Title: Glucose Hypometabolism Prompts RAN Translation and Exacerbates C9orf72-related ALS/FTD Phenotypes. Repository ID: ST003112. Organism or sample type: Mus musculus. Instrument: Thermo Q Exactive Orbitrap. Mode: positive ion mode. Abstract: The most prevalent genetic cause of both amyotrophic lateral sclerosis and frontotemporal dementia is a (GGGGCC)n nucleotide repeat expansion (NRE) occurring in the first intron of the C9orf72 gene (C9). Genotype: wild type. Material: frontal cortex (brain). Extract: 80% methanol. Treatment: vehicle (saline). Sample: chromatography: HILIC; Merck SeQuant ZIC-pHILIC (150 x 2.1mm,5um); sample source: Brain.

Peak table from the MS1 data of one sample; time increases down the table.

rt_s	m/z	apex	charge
689	342.139	2.3e4	-
690	273.118	2.2e5	-
690	308.104	1.2e5	-
690	184.081	1.0e5	-
690	112.999	9.8e4	-
690	267.081	9.8e4	-
690	233.164	9.0e4	-
690	190.976	6.5e4	-
690	245.058	5.3e4	-
690	268.955	2.5e4	-
691	277.115	2.2e5	-
691	111.055	1.8e5	-
691	323.100	1.6e5	-
691	138.074	1.3e5	-
691	275.134	1.3e5	-
691	115.050	1.0e5	-
691	323.029	8.8e4	-
691	138.091	7.6e4	-
691	502.155	7.0e4	-
691	154.026	5.2e4	-
691	201.086	5.0e4	-
691	291.128	2.6e4	-
692	129.065	3.2e5	-
692	234.146	2.5e5	-
692	242.062	1.9e5	-
692	314.073	1.2e5	-
692	177.032	1.2e5	-
692	391.100	1.1e5	-
692	444.235	1.1e5	-
692	215.093	7.1e4	-
692	112.075	6.1e4	-
692	442.183	5.3e4	-
692	213.086	4.1e4	-
692	94.065	2.2e4	-
693	285.118	3.3e5	1
693	244.078	2.2e5	-
693	408.089	2.1e5	-
693	288.118	1.5e5	1
693	297.033	1.4e5	-
693	198.096	1.3e5	-
693	101.071	1.2e5	-
693	262.091	1.1e5	-
693	259.091	1.1e5	-
693	422.104	9.2e4	-
693	440.132	8.0e4	-
693	328.124	7.8e4	-
693	262.139	7.8e4	-
693	89.059	7.7e4	-
693	487.205	6.7e4	-
693	186.185	6.3e4	-
693	152.081	5.7e4	-
693	142.049	5.4e4	-
693	281.029	5.4e4	-
693	122.060	4.9e4	-
693	140.034	2.5e4	-
693	150.058	1.8e4	-
695	203.052	3.0e5	-
695	276.154	2.4e5	-
695	255.058	2.2e5	-
695	241.030	1.7e5	-
695	247.139	8.7e4	-
695	157.073	8.4e4	-
695	167.081	7.9e4	-
695	173.091	6.8e4	-
695	173.128	6.8e4	-
695	142.086	6.1e4	-
695	150.054	5.9e4	-
695	247.047	5.9e4	-
695	380.128	5.8e4	-
695	271.031	5.6e4	-
695	126.066	5.3e4	-
696	233.076	2.8e5	-
696	416.070	1.8e5	-
696	142.019	1.6e5	-
696	249.107	1.2e5	-
696	151.086	9.3e4	-
696	323.108	8.2e4	-
696	332.155	6.3e4	-
696	146.165	6.2e4	-
696	188.055	5.9e4	-
696	261.193	5.7e4	-
696	110.060	5.2e4	-
696	178.070	4.6e4	-
696	147.112	4.3e4	-
696	259.112	4.2e4	-
696	322.069	3.7e4	-
696	264.046	3.3e4	-
697	310.112	2.8e5	-
697	470.142	2.3e5	-
697	219.097	1.9e5	-
697	449.108	1.5e5	-
697	289.078	1.4e5	-
697	337.123	9.3e4	-
697	172.152	8.5e4	-
697	292.101	6.1e4	-
697	154.086	5.9e4	-
697	536.163	5.8e4	-
697	164.143	5.5e4	-
697	285.068	5.3e4	-
697	134.081	4.4e4	-
697	156.070	3.4e4	-
697	134.071	3.4e4	-
697	319.160	3.1e4	-
698	228.026	2.2e5	-
698	325.091	1.3e5	-
698	263.086	8.6e4	-
698	179.982	7.2e4	-
698	520.180	6.4e4	-
698	120.966	5.0e4	-
698	128.081	4.9e4	-
698	82.048	4.4e4	-
698	275.102	4.2e4	-
698	175.118	3.9e4	-
698	167.048	3.6e4	-
698	253.079	3.6e4	-
698	113.090	3.3e4	-
699	250.050	2.9e5	-
699	258.144	7.3e4	-
699	607.037	5.1e4	-
699	423.139	4.5e4	-
699	89.071	4.3e4	-
699	187.107	4.1e4	-
699	222.000	4.1e4	-
699	140.081	3.7e4	-
699	100.039	2.8e4	-
701	565.082	3.4e5	-
701	305.026	2.9e5	-
701	183.052	2.0e5	-
701	143.023	1.8e5	-
701	706.100	1.7e5	-
701	343.011	1.6e5	-
701	446.045	1.3e5	-
701	466.019	1.0e5	-
701	331.089	9.8e4	-
701	315.157	7.1e4	-
701	847.118	7.0e4	-
701	587.063	5.9e4	-
701	132.081	5.4e4	-
701	145.985	5.0e4	-
701	157.097	4.5e4	-
701	471.145	4.1e4	-
701	311.115	4.0e4	-
701	126.102	3.8e4	-
701	423.181	3.7e4	-
701	165.136	3.5e4	-
701	230.139	3.2e4	-
701	637.132	3.2e4	-
701	195.087	3.1e4	-
702	268.102	3.3e5	1
702	290.145	1.2e5	-
702	431.089	4.6e4	-
702	124.112	4.4e4	-
702	508.169	3.2e4	-
703	142.021	2.5e5	-
703	335.134	1.3e5	1
703	443.081	6.3e4	-
703	127.050	5.0e4	-
703	304.174	4.1e4	-
703	218.149	3.1e4	-
703	358.163	2.9e4	-
704	654.082	8.3e4	-
704	562.093	7.2e4	-
704	327.007	5.4e4	-
704	156.065	5.4e4	-
704	795.099	4.8e4	-
704	235.912	4.4e4	-
704	229.154	4.3e4	-
704	133.076	3.5e4	-
704	319.123	3.4e4	-
704	231.133	3.3e4	-
705	260.052	2.1e5	-
705	513.063	1.8e5	-
705	274.068	1.4e5	-
705	221.084	1.2e5	-
705	163.053	1.2e5	-
705	314.039	9.6e4	-
705	132.082	6.0e4	-
705	270.147	5.6e4	-
705	165.113	5.0e4	-
705	185.989	4.6e4	-
705	213.123	4.5e4	-
705	184.060	3.2e4	-
705	119.060	2.8e4	-
705	147.055	2.5e4	-
707	252.072	2.7e5	-
707	248.052	2.2e5	-
707	195.005	9.5e4	-
707	169.079	6.2e4	-
707	132.071	4.5e4	-
707	162.112	4.2e4	-
707	191.163	2.6e4	-
707	175.107	2.6e4	-
707	194.102	2.4e4	-
707	213.159	2.4e4	-
707	108.068	2.3e4	-
708	202.070	2.7e5	-
708	176.066	2.5e5	-
708	140.010	2.5e5	-
708	372.044	2.2e5	-
708	284.052	2.1e5	-
